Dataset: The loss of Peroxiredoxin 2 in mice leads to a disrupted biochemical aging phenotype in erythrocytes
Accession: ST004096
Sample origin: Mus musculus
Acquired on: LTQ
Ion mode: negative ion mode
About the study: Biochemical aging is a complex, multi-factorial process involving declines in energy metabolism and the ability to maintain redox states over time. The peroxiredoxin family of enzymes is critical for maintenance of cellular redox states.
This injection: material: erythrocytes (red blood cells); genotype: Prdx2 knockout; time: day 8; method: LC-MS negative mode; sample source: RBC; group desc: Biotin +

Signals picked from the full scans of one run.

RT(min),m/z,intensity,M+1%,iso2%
6.59,388.4,9.4e2,-,-
6.60,295.3,1.6e3,-,-
6.60,313.2,1.4e3,-,-
6.60,289.1,1.5e3,-,-
6.60,302.3,1.4e3,-,-
6.61,340.6,1.1e3,-,-
6.61,332.9,1.0e3,-,-
6.61,352.1,9.7e2,-,-
6.63,245.0,2.4e3,-,-
6.63,501.0,9.4e2,-,-
6.63,314.1,1.3e3,-,-
6.64,315.1,1.6e3,-,-
6.65,246.0,7.2e3,-,-
6.65,288.1,1.7e3,-,-
6.66,338.3,1.1e3,-,-
6.66,310.8,1.8e3,-,-
6.66,264.2,1.3e3,-,-
6.66,339.0,1.0e3,-,-
6.67,280.2,1.1e3,-,-
6.67,268.4,1.0e3,-,-
6.68,120.3,6.2e3,-,-
6.69,295.2,1.3e3,-,-
6.69,321.5,9.7e2,-,-
6.69,379.6,9.4e2,-,-
6.70,303.3,1.4e3,-,-
6.70,272.1,1.1e3,-,-
6.70,239.9,1.1e3,-,-
6.70,366.7,1.0e3,-,-
6.71,222.6,1.6e3,-,-
6.72,276.0,1.2e3,-,-
6.72,327.2,9.8e2,-,-
6.74,280.5,1.3e3,-,-
6.78,258.3,1.9e3,-,-
6.78,267.3,1.5e3,-,-
6.78,311.2,1.3e3,-,-
6.79,299.5,1.5e3,-,-
6.79,328.8,1.4e3,-,-
6.80,222.3,2.2e3,-,-
6.80,236.2,9.7e2,-,-
6.81,268.4,1.3e3,-,-
6.81,294.7,1.1e3,-,-
6.83,288.3,1.5e3,-,-
6.83,325.1,1.3e3,-,-
6.85,260.0,1.9e3,-,-
6.85,313.4,1.1e3,-,-
6.85,295.1,1.2e3,-,-
6.86,379.3,1.1e3,-,-
6.87,373.0,1.1e3,-,-
6.88,293.1,1.0e3,-,-
6.89,363.2,1.5e3,-,-
6.89,288.0,1.2e3,-,-
6.91,314.3,1.3e3,-,-
6.91,238.2,1.3e3,-,-
6.91,326.6,1.1e3,-,-
6.94,100.3,6.6e3,-,-
6.94,258.7,2.3e3,-,-
6.94,274.0,1.3e3,-,-
6.94,218.5,1.2e3,-,-
6.96,156.2,2.8e3,-,-
6.96,329.0,1.7e3,-,-
6.96,407.0,1.0e3,-,-
6.97,303.3,1.1e3,-,-
6.97,332.8,1.1e3,-,-
6.97,264.2,1.0e3,-,-
6.98,408.8,9.4e2,-,-
6.99,258.2,1.2e3,-,-
7.00,335.0,9.3e2,-,-
7.01,272.9,1.3e3,-,-
7.02,294.7,1.1e3,-,-
7.03,222.8,2.9e3,-,-
7.03,372.6,1.2e3,-,-
7.03,406.9,1.0e3,-,-
7.06,216.2,1.4e3,-,-
7.06,379.4,1.2e3,-,-
7.07,120.4,8.6e3,-,-
7.07,350.2,9.4e2,-,-
7.08,266.6,1.7e3,-,-
7.09,270.4,1.7e3,-,-
7.09,298.2,9.7e2,-,-
7.10,329.1,1.5e3,-,-
7.11,312.6,1.1e3,-,-
7.12,373.0,1.1e3,-,-
7.13,328.6,1.4e3,-,-
7.13,376.7,9.8e2,-,-
7.14,298.6,1.1e3,-,-
7.15,333.6,1.2e3,-,-
7.17,262.4,1.0e3,-,-
7.18,120.4,5.3e3,-,-
7.18,378.8,9.9e2,-,-
7.20,315.8,1.3e3,-,-
7.20,311.2,9.4e2,-,-
7.21,302.4,1.4e3,-,-
7.21,338.5,1.0e3,-,-
7.22,237.1,1.6e3,-,-
7.22,216.3,1.4e3,-,-
7.23,350.3,1.3e3,-,-
7.23,232.3,1.3e3,-,-
7.23,218.4,1.2e3,-,-
7.23,316.6,2.7e3,-,-
7.23,314.4,1.1e3,-,-
7.23,262.9,9.7e2,-,-
7.24,328.8,1.2e3,-,-
7.26,258.3,1.0e3,-,-
7.29,394.6,9.3e2,-,-
7.30,275.1,1.3e3,-,-
7.33,314.9,1.3e3,-,-
7.34,273.0,1.3e3,-,-
7.36,111.3,3.0e3,-,-
7.36,294.7,1.1e3,-,-
7.36,222.3,2.4e3,-,-
7.36,296.7,1.0e3,-,-
7.36,330.1,9.4e2,-,-
7.38,329.1,1.2e3,-,-
7.39,379.3,1.1e3,-,-
7.40,333.6,1.3e3,-,-
7.40,302.1,1.2e3,-,-
7.41,258.2,1.1e3,-,-
7.42,272.7,1.4e3,-,-
7.42,327.0,1.1e3,-,-
7.43,314.3,1.1e3,-,-
